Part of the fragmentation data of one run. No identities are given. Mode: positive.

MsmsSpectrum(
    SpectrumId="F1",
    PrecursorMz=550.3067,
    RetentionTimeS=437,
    mz_array=[110.059, 128.070, 140.142, 144.102, 170.082, 171.085, 188.092, 200.165, 201.169, 229.155, 303.207, 326.206, 363.229, 550.313],
    intensity_array=[6, 26, 29, 6, 40, 5, 27, 100, 13, 5, 4, 4, 6, 5]
)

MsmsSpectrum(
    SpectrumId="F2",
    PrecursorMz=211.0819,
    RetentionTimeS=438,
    mz_array=[98.059, 115.053, 138.125, 139.053, 140.049, 141.055, 142.065, 154.073, 166.067, 167.060, 168.067, 169.076, 170.080, 192.068, 193.076, 194.079],
    intensity_array=[7, 23, 5, 4, 15, 6, 7, 4, 8, 20, 17, 100, 12, 8, 69, 11]
)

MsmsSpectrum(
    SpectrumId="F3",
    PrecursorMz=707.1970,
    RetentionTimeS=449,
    mz_array=[211.144, 220.098, 233.105, 304.165, 324.160, 325.162, 326.209, 356.131, 357.135, 360.193, 439.290],
    intensity_array=[5, 6, 6, 5, 100, 26, 4, 28, 5, 5, 4]
)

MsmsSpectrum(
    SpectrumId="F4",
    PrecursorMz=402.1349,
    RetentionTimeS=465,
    mz_array=[101.003, 120.978, 129.102, 134.977, 152.989, 174.126, 175.036, 197.107, 203.043, 212.992, 213.116, 221.053, 247.028, 302.092, 328.142, 329.151, 356.137, 357.139],
    intensity_array=[30, 31, 24, 75, 33, 23, 35, 38, 100, 26, 22, 42, 34, 25, 50, 23, 94, 38]
)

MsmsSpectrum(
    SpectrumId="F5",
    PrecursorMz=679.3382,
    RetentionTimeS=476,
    mz_array=[217.118, 241.134, 249.123, 250.129, 269.128, 270.131, 310.192, 311.198, 314.172, 315.176, 338.187, 339.191, 366.181, 367.184, 463.234, 464.236],
    intensity_array=[10, 22, 27, 5, 100, 18, 24, 7, 36, 8, 76, 16, 53, 14, 27, 9]
)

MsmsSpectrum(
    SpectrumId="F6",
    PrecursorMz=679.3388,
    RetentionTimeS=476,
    mz_array=[217.118, 221.129, 241.133, 249.123, 250.126, 269.129, 270.131, 310.191, 311.195, 314.171, 315.174, 338.186, 339.189, 366.181, 367.185, 463.235, 464.237, 679.346],
    intensity_array=[10, 4, 19, 29, 6, 100, 23, 33, 7, 42, 8, 72, 16, 55, 12, 28, 9, 4]
)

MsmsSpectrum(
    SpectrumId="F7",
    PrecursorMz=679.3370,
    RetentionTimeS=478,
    mz_array=[217.118, 241.133, 249.123, 250.126, 269.128, 270.132, 310.191, 311.196, 314.171, 315.174, 338.186, 339.189, 366.181, 367.185, 463.234, 464.238],
    intensity_array=[10, 20, 28, 7, 100, 17, 32, 6, 52, 9, 76, 18, 64, 15, 34, 9]
)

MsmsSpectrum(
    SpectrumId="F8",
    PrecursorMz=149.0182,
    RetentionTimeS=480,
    mz_array=[95.062, 101.012, 103.054, 105.068, 106.976, 108.988, 111.044, 117.024, 118.067, 120.046, 120.082, 121.030, 128.935, 129.044, 131.049, 135.104, 137.073, 144.913],
    intensity_array=[13, 25, 100, 20, 21, 23, 21, 25, 16, 33, 18, 39, 16, 21, 18, 32, 17, 16]
)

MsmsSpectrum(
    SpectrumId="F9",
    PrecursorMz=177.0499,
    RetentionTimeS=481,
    mz_array=[97.021, 97.993, 101.001, 107.000, 111.042, 112.046, 116.049, 117.068, 121.028, 121.085, 123.977, 128.061, 130.067, 135.092, 149.023, 149.064, 150.027, 154.071],
    intensity_array=[7, 9, 45, 16, 12, 6, 10, 16, 69, 14, 9, 11, 12, 7, 100, 9, 32, 6]
)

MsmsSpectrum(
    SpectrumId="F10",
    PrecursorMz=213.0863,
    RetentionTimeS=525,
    mz_array=[98.058, 103.053, 107.048, 115.053, 121.027, 128.062, 129.070, 135.044, 151.054, 152.062, 154.073, 165.070, 166.076, 167.086, 176.062, 177.071, 194.074, 213.090],
    intensity_array=[23, 20, 100, 16, 13, 18, 14, 27, 16, 79, 11, 65, 23, 23, 18, 14, 13, 13]
)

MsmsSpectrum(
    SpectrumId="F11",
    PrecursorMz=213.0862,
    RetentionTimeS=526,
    mz_array=[103.053, 104.060, 105.043, 107.048, 108.051, 109.027, 115.053, 121.028, 128.061, 135.043, 141.069, 152.061, 153.066, 165.070, 166.076, 167.085, 176.063, 177.069],
    intensity_array=[24, 8, 7, 100, 11, 8, 12, 8, 13, 39, 12, 61, 8, 74, 18, 27, 13, 19]
)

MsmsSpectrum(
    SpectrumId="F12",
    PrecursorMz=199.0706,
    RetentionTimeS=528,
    mz_array=[98.059, 100.073, 115.053, 124.111, 126.042, 126.056, 128.062, 151.052, 152.061, 153.067, 154.073, 165.070, 167.085, 169.137, 177.068, 178.078, 181.064, 197.128],
    intensity_array=[16, 15, 16, 20, 14, 15, 52, 32, 100, 43, 37, 23, 24, 21, 15, 19, 25, 24]
)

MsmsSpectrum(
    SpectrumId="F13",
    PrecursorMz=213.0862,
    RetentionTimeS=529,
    mz_array=[103.053, 105.044, 107.048, 109.028, 115.053, 128.061, 135.043, 141.070, 152.061, 153.066, 165.070, 166.077, 167.085, 168.089, 176.062, 177.069, 194.071, 195.080],
    intensity_array=[33, 8, 100, 9, 8, 11, 53, 9, 48, 13, 53, 23, 27, 7, 14, 21, 7, 7]
)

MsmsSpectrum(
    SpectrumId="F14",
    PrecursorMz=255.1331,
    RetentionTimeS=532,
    mz_array=[103.053, 107.048, 121.028, 123.043, 135.043, 136.047, 152.062, 153.066, 165.070, 166.077, 167.086, 176.062, 177.070, 178.074, 195.080, 212.082, 213.091, 214.094],
    intensity_array=[17, 71, 8, 10, 80, 8, 35, 5, 26, 12, 33, 6, 21, 5, 20, 5, 100, 14]
)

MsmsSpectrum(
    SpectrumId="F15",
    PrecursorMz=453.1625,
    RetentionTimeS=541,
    mz_array=[98.093, 107.085, 119.085, 194.115, 219.155, 220.085, 227.107, 231.045, 271.059, 291.101, 294.017, 316.099, 322.105, 387.154, 433.202, 435.325, 435.976, 453.168],
    intensity_array=[8, 8, 12, 8, 9, 11, 8, 11, 12, 8, 9, 8, 8, 8, 11, 13, 12, 100]
)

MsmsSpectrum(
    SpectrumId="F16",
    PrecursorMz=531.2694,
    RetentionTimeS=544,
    mz_array=[119.085, 120.088, 128.070, 133.065, 170.081, 263.129],
    intensity_array=[100, 12, 4, 11, 6, 6]
)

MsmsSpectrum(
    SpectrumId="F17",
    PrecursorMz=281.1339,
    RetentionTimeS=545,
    mz_array=[105.068, 107.084, 108.087, 115.055, 135.080, 141.014, 146.046, 190.077, 191.085, 192.092, 193.095, 202.079, 202.974, 203.084, 204.094, 205.099, 219.080, 220.090],
    intensity_array=[33, 100, 29, 13, 78, 14, 12, 17, 65, 79, 21, 14, 11, 34, 24, 25, 14, 79]
)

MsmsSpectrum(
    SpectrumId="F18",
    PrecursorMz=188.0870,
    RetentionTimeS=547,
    mz_array=[98.959, 103.051, 108.079, 115.052, 116.972, 118.941, 118.965, 126.966, 128.046, 128.963, 131.959, 135.092, 136.111, 144.080, 146.094, 150.089, 163.087, 164.107],
    intensity_array=[25, 20, 23, 18, 25, 17, 27, 66, 29, 26, 24, 33, 27, 23, 18, 34, 100, 68]
)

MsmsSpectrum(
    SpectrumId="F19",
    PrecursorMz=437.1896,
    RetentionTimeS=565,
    mz_array=[129.001, 129.103, 135.053, 135.079, 143.117, 152.142, 171.108, 223.207, 259.094, 266.250, 274.135, 297.242, 298.244, 303.120, 304.125, 379.136, 407.069, 437.193],
    intensity_array=[1, 2, 1, 2, 1, 1, 2, 1, 2, 2, 1, 9, 3, 11, 3, 2, 1, 100]
)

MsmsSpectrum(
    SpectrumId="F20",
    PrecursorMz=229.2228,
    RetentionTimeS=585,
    mz_array=[95.085, 96.935, 109.099, 120.938, 125.071, 128.962, 136.110, 138.089, 138.977, 140.982, 154.894, 170.005, 172.206, 173.209, 181.097, 184.923, 202.076, 204.993],
    intensity_array=[8, 6, 6, 5, 7, 8, 6, 6, 6, 5, 6, 6, 100, 8, 13, 7, 5, 6]
)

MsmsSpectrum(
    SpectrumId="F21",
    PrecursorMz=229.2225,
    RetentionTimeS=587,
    mz_array=[120.005, 125.069, 152.944, 172.205, 173.210, 181.094],
    intensity_array=[5, 8, 5, 100, 20, 7]
)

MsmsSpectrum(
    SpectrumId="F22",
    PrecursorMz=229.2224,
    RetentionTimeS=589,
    mz_array=[172.206, 173.209],
    intensity_array=[100, 16]
)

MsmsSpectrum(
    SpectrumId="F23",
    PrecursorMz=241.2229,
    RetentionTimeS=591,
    mz_array=[95.084, 98.059, 118.917, 120.056, 120.079, 125.121, 135.929, 140.910, 145.980, 148.017, 154.071, 162.968, 165.071, 167.152, 172.111, 184.205, 185.208, 186.209],
    intensity_array=[14, 29, 14, 16, 26, 14, 13, 12, 13, 14, 29, 15, 52, 21, 16, 100, 18, 13]
)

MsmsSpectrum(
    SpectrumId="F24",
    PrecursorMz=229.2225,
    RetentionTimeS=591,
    mz_array=[99.115, 110.066, 113.132, 117.067, 117.977, 125.071, 172.206, 172.904, 173.210, 181.098, 182.099, 193.089, 208.114, 226.122],
    intensity_array=[4, 5, 5, 5, 7, 6, 100, 4, 11, 10, 5, 25, 7, 13]
)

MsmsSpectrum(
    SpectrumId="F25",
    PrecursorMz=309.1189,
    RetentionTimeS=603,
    mz_array=[251.081, 252.085, 265.096, 266.105, 267.108, 281.129, 282.132, 293.091],
    intensity_array=[25, 5, 8, 51, 8, 100, 18, 5]
)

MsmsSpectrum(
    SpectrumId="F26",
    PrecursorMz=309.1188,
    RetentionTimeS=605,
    mz_array=[136.972, 251.080, 265.100, 266.104, 267.106, 281.127, 282.131, 309.122],
    intensity_array=[8, 23, 5, 59, 11, 100, 24, 27]
)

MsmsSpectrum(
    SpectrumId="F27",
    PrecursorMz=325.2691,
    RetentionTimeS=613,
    mz_array=[97.102, 116.964, 134.955, 135.115, 151.949, 154.946, 175.034, 175.053, 193.131, 221.129, 230.137, 237.156, 240.147, 245.130, 246.929, 292.190, 304.689, 325.273],
    intensity_array=[21, 45, 28, 21, 27, 30, 100, 25, 25, 22, 25, 29, 30, 23, 22, 25, 28, 28]
)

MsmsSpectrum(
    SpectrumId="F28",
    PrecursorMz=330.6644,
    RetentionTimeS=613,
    mz_array=[97.065, 116.966, 130.047, 152.946, 154.947, 175.032, 185.166, 187.082, 192.960, 205.090, 213.157, 272.155, 275.133, 284.140, 312.674, 313.179, 321.680, 322.181],
    intensity_array=[20, 20, 28, 31, 35, 20, 35, 23, 30, 26, 20, 21, 21, 23, 100, 33, 79, 66]
)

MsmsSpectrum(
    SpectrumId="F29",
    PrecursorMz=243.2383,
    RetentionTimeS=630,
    mz_array=[98.058, 101.002, 103.054, 111.077, 120.079, 120.902, 134.956, 138.915, 140.976, 142.866, 153.064, 154.027, 154.072, 168.079, 186.221, 187.228, 194.093, 227.961],
    intensity_array=[52, 15, 41, 18, 91, 14, 16, 14, 14, 15, 30, 19, 33, 21, 100, 17, 17, 18]
)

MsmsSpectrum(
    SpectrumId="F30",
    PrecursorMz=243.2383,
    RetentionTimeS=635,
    mz_array=[98.059, 99.079, 104.927, 104.970, 116.060, 118.919, 120.081, 126.077, 129.069, 131.102, 154.073, 156.077, 164.946, 171.093, 172.114, 175.035, 175.049, 186.219],
    intensity_array=[100, 23, 20, 23, 28, 29, 95, 30, 22, 28, 77, 24, 21, 22, 38, 32, 24, 40]
)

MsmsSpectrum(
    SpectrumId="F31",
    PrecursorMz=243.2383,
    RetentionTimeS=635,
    mz_array=[97.067, 97.964, 98.060, 99.065, 102.089, 110.095, 115.051, 116.961, 117.067, 120.080, 133.111, 146.930, 154.073, 172.109, 184.216, 186.221, 187.225, 196.126],
    intensity_array=[8, 7, 11, 8, 8, 7, 10, 9, 10, 34, 7, 9, 35, 17, 13, 100, 8, 8]
)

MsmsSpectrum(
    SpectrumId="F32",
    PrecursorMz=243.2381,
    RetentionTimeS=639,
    mz_array=[98.058, 98.967, 99.116, 101.003, 105.068, 107.967, 111.106, 120.079, 134.981, 136.931, 153.065, 154.074, 165.071, 168.059, 172.113, 175.055, 186.221, 243.242],
    intensity_array=[19, 10, 9, 9, 10, 9, 9, 81, 10, 12, 27, 12, 9, 10, 13, 9, 82, 100]
)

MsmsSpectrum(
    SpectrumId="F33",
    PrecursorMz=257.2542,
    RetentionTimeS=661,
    mz_array=[95.053, 97.064, 107.050, 109.100, 110.973, 111.046, 152.950, 154.071, 156.991, 159.081, 167.073, 167.096, 181.077, 183.092, 184.110, 196.106, 200.237, 239.082],
    intensity_array=[32, 48, 41, 38, 37, 33, 36, 37, 36, 33, 98, 33, 34, 39, 36, 39, 100, 34]
)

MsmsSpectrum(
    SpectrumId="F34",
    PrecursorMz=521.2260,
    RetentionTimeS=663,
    mz_array=[105.033, 211.112, 239.107, 267.101, 346.084, 373.107, 387.120, 387.157, 388.130, 415.152, 416.157, 430.178, 431.181, 432.185, 437.137, 479.184],
    intensity_array=[10, 12, 15, 12, 7, 12, 8, 5, 29, 13, 4, 100, 32, 5, 6, 8]
)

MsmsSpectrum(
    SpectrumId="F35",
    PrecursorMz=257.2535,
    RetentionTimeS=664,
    mz_array=[95.085, 97.039, 101.947, 111.086, 117.982, 133.958, 136.076, 138.913, 147.057, 154.947, 156.079, 164.944, 164.964, 167.074, 179.004, 200.238, 201.243, 217.120],
    intensity_array=[7, 5, 7, 7, 6, 5, 5, 9, 5, 5, 6, 5, 6, 14, 6, 100, 17, 7]
)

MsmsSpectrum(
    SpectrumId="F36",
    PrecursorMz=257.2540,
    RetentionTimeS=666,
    mz_array=[101.949, 115.962, 136.928, 167.071, 200.237, 201.240],
    intensity_array=[6, 5, 5, 10, 100, 13]
)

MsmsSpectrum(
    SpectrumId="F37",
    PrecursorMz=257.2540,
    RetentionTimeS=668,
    mz_array=[104.929, 167.072, 181.076, 200.237, 201.240, 257.258],
    intensity_array=[2, 3, 2, 34, 10, 100]
)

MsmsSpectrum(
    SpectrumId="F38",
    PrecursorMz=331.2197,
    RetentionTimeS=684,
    mz_array=[104.930, 129.100, 130.082, 133.976, 134.978, 137.937, 142.157, 152.951, 153.986, 154.948, 156.943, 185.163, 193.095, 233.076, 249.020, 257.258, 260.198, 331.221],
    intensity_array=[16, 32, 16, 18, 22, 16, 31, 29, 18, 40, 19, 22, 19, 17, 18, 18, 20, 100]
)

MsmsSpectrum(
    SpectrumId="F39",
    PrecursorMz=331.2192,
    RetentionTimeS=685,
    mz_array=[95.085, 101.946, 105.070, 152.950, 154.945, 155.922, 156.942, 157.942, 167.141, 173.024, 175.037, 204.856, 254.864, 260.200, 270.884, 302.150, 328.192, 331.221],
    intensity_array=[28, 21, 20, 54, 100, 20, 24, 21, 22, 24, 28, 20, 22, 27, 21, 22, 20, 99]
)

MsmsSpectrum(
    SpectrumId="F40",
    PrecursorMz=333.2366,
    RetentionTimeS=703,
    mz_array=[125.106, 130.086, 145.074, 147.113, 148.116, 150.932, 152.949, 154.947, 157.007, 175.030, 212.857, 224.147, 245.007, 260.198, 270.886, 321.190, 331.216, 333.239],
    intensity_array=[16, 23, 18, 64, 16, 16, 39, 26, 16, 16, 19, 17, 19, 21, 19, 18, 23, 100]
)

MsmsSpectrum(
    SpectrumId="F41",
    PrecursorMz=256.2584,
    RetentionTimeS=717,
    mz_array=[102.090, 103.093, 115.963, 116.106, 128.106, 130.123, 137.953, 144.138, 155.891, 158.153, 162.946, 164.975, 167.075, 181.079, 194.869, 199.876, 215.887, 238.256],
    intensity_array=[100, 10, 16, 52, 12, 16, 11, 16, 10, 13, 17, 11, 16, 12, 12, 13, 15, 21]
)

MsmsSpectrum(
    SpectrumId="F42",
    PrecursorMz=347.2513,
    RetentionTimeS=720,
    mz_array=[95.085, 98.063, 104.908, 109.103, 110.977, 113.020, 129.100, 130.997, 131.050, 136.930, 155.993, 208.114, 230.038, 230.916, 239.105, 325.816, 345.162, 347.255],
    intensity_array=[8, 10, 10, 9, 8, 9, 11, 7, 12, 9, 8, 14, 16, 8, 8, 8, 8, 100]
)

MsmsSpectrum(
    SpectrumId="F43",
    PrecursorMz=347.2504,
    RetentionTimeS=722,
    mz_array=[98.982, 120.997, 132.010, 133.979, 154.945, 154.984, 156.892, 162.977, 163.102, 174.091, 175.030, 176.042, 183.107, 207.111, 221.068, 266.980, 344.229, 345.146],
    intensity_array=[67, 72, 67, 59, 56, 95, 90, 79, 74, 54, 95, 67, 54, 85, 79, 54, 100, 92]
)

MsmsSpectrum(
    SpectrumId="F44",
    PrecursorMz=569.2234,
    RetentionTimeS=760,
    mz_array=[97.073, 101.003, 123.116, 145.099, 158.964, 175.033, 180.903, 184.888, 196.076, 278.895, 284.815, 288.123, 294.946, 385.087, 446.975, 447.879, 521.260, 569.229],
    intensity_array=[2, 3, 2, 2, 3, 5, 2, 2, 2, 2, 2, 2, 2, 2, 2, 2, 2, 100]
)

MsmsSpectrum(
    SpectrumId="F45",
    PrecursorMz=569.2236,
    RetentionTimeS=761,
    mz_array=[133.087, 151.094, 157.082, 175.035, 177.108, 184.890, 190.046, 226.951, 227.052, 301.809, 339.078, 359.006, 371.155, 371.233, 373.274, 413.264, 555.281, 569.229],
    intensity_array=[2, 1, 2, 4, 2, 2, 2, 3, 1, 2, 2, 1, 2, 2, 2, 1, 1, 100]
)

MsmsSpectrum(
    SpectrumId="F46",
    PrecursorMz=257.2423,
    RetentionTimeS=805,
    mz_array=[95.083, 97.063, 97.098, 103.073, 107.085, 109.099, 111.079, 111.117, 115.963, 121.100, 125.097, 135.115, 139.115, 153.124, 167.024, 167.072, 213.136, 237.892],
    intensity_array=[33, 12, 20, 32, 31, 16, 15, 12, 27, 17, 13, 13, 13, 11, 12, 100, 16, 13]
)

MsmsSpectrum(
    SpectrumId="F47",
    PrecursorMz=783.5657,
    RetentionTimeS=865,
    mz_array=[301.141, 393.297, 394.300, 413.265, 414.269],
    intensity_array=[4, 100, 21, 54, 13]
)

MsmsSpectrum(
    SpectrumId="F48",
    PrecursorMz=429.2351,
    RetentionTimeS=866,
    mz_array=[103.955, 108.079, 147.011, 156.001, 158.964, 175.036, 184.886, 226.951, 290.004, 359.329, 370.227, 393.300, 425.356, 427.201, 427.245, 427.275, 427.310, 427.340],
    intensity_array=[6, 6, 9, 8, 100, 17, 15, 41, 7, 7, 6, 18, 6, 13, 15, 6, 6, 7]
)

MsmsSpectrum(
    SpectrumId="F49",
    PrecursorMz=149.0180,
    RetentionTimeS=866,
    mz_array=[103.956, 105.044, 111.076, 118.067, 120.079, 121.027, 121.041, 121.082, 121.964, 132.066, 132.082, 132.104, 133.087, 133.959, 134.096, 135.103, 136.108, 136.121],
    intensity_array=[11, 14, 16, 13, 15, 56, 18, 17, 7, 8, 15, 9, 8, 15, 51, 100, 9, 8]
)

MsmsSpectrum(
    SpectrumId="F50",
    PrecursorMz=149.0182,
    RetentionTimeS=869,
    mz_array=[95.045, 107.072, 109.051, 109.105, 120.057, 120.080, 121.030, 121.089, 123.966, 131.056, 131.961, 132.078, 133.959, 134.095, 135.104, 135.146, 136.104, 146.061],
    intensity_array=[8, 11, 9, 12, 7, 39, 27, 11, 24, 11, 18, 20, 33, 30, 100, 11, 11, 7]
)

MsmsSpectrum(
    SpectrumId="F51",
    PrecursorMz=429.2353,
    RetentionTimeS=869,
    mz_array=[158.964, 164.985, 175.035, 179.002, 180.000, 180.981, 180.997, 184.891, 194.997, 195.994, 196.988, 197.012, 226.951, 247.061, 248.064, 265.075, 427.251, 427.302],
    intensity_array=[100, 31, 7, 45, 8, 17, 13, 9, 15, 11, 7, 12, 62, 9, 13, 9, 24, 7]
)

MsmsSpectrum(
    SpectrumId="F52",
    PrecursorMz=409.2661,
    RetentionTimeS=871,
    mz_array=[95.084, 109.098, 135.000, 171.005, 175.034, 189.015, 301.141, 302.143],
    intensity_array=[5, 4, 6, 8, 13, 33, 100, 8]
)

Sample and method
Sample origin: Photorhabdus or Xenorhabdus
Instrument: impact
Preparation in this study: Bacterial cultures grown in two media, extracted with methanol, analysed by LC-MS/MS on a Bruker impact qTOF.
Material: bacterial culture extract
Extract: methanol
Method: Bruker impact qTOF LC-MS/MS
Project: PhotoXeno Thai screen
Repository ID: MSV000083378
